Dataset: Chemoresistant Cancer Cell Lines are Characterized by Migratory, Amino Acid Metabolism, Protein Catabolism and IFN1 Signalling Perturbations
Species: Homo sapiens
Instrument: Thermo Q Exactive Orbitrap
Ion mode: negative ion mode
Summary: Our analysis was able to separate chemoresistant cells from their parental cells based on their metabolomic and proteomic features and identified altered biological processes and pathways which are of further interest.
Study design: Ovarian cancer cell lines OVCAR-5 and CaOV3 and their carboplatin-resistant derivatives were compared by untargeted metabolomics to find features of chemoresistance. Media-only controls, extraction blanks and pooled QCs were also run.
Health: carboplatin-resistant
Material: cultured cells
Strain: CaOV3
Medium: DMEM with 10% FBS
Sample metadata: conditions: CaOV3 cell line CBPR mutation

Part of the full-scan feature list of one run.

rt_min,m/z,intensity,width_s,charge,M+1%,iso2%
11.95,167.0322,4.0e7,24,1,7,-
11.95,145.0693,1.6e7,7,-,-,-
11.95,145.0347,1.4e7,6,-,-,-
11.95,145.0258,6.0e6,9,-,-,-
11.97,89.0242,5.1e7,6,-,-,-
11.97,145.0409,1.6e7,26,-,-,-
11.97,229.0325,1.3e7,24,1,9,-
11.98,378.9603,6.0e6,21,1,13,-
12.00,145.0503,2.6e9,27,1,6,1
12.00,101.0605,2.3e7,26,1,9,-
12.00,207.0246,2.2e7,23,1,10,-
12.00,272.9964,1.7e7,22,1,13,-
12.00,333.8790,1.1e7,22,-,-,-
12.00,331.8812,9.6e6,21,1,10,-
12.00,312.9889,7.8e6,24,1,13,-
12.03,145.0596,1.5e7,24,-,-,-
12.03,145.0724,1.4e7,10,-,-,-
12.10,145.0347,6.9e6,9,-,-,-
12.13,116.0715,1.7e8,14,1,6,1
12.13,89.0242,4.4e7,15,-,-,-
12.13,156.0638,1.0e7,14,-,-,-
12.13,200.0538,6.2e6,14,1,13,-
12.24,100.9854,3.8e7,26,-,-,-
12.28,89.0242,3.7e7,8,-,-,-
12.39,125.8995,1.1e7,103,-,-,-
12.42,114.0558,4.1e7,13,1,7,-
12.42,325.9841,4.7e6,12,1,10,-
12.46,100.9853,4.5e7,14,-,-,-
12.58,100.9854,5.0e7,20,-,-,-
12.69,145.0299,5.5e6,10,-,-,-
12.72,145.0708,5.4e6,7,-,-,-
12.73,312.9888,8.7e6,12,-,-,-
12.73,333.8790,6.6e6,11,-,-,-
12.73,331.8812,4.7e6,13,-,-,-
12.75,145.0503,1.6e9,13,1,7,1
12.75,167.0322,3.5e7,12,1,7,-
12.75,207.0247,1.8e7,12,1,9,-
12.75,272.9964,1.8e7,12,1,10,-
12.75,378.9604,7.1e6,13,1,10,-
12.77,101.0605,1.5e7,13,1,9,-
